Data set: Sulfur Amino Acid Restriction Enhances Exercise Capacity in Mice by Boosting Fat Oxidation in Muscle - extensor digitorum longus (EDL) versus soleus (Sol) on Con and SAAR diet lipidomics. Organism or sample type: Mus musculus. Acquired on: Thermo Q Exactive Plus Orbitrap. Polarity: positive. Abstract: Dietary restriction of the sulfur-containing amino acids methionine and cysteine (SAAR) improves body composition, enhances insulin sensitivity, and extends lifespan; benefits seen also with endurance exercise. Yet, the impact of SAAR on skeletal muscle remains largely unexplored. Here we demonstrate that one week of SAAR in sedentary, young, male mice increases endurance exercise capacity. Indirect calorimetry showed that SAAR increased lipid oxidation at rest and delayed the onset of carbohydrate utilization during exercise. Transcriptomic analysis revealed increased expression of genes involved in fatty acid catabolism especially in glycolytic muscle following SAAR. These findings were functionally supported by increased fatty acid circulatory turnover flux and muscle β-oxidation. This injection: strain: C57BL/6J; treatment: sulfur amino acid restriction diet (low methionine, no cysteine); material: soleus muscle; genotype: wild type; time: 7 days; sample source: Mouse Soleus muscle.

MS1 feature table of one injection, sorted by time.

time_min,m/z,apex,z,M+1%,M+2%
12.90,594.581,6.3e5,1,45,-
12.90,584.524,5.6e5,1,41,-
12.90,428.372,4.3e5,-,-,-
12.90,421.403,3.6e5,-,-,-
12.92,385.345,9.5e5,1,24,-
12.92,666.427,6.0e5,1,49,-
12.92,777.611,4.9e5,-,-,-
12.92,766.537,3.7e5,1,40,-
12.95,649.400,1.4e6,1,45,13
12.95,850.534,8.8e5,1,62,-
12.95,848.578,4.0e5,1,56,-
12.97,366.372,2.2e6,1,23,-
12.97,679.447,1.9e6,1,46,14
12.97,445.403,1.0e6,-,-,-
12.97,355.320,7.9e5,1,22,-
12.97,397.330,4.5e5,-,-,-
12.97,812.557,4.3e5,1,48,-
12.99,782.546,1.9e6,1,51,15
12.99,409.403,1.2e6,1,26,-
12.99,794.546,1.2e6,1,58,-
12.99,768.531,1.1e6,-,-,-
12.99,740.499,9.0e5,1,55,-
12.99,753.495,8.7e5,1,51,41
12.99,796.564,7.3e5,1,56,-
12.99,517.388,5.7e5,-,-,-
12.99,791.510,5.4e5,1,64,-
12.99,717.424,5.3e5,1,49,-
12.99,389.268,3.9e5,-,-,-
12.99,402.372,3.5e5,-,-,-
13.02,369.335,2.0e6,1,24,-
13.02,858.523,1.7e6,1,59,13
13.02,816.552,1.5e6,1,52,12
13.02,418.330,1.3e6,1,30,-
13.02,788.542,1.0e6,1,45,-
13.02,489.393,9.0e5,1,29,-
13.02,407.351,7.7e5,1,24,-
13.02,367.356,5.0e5,-,-,-
13.02,493.388,4.6e5,-,-,-
13.02,469.364,4.5e5,-,-,-
13.02,606.581,3.4e5,-,-,-
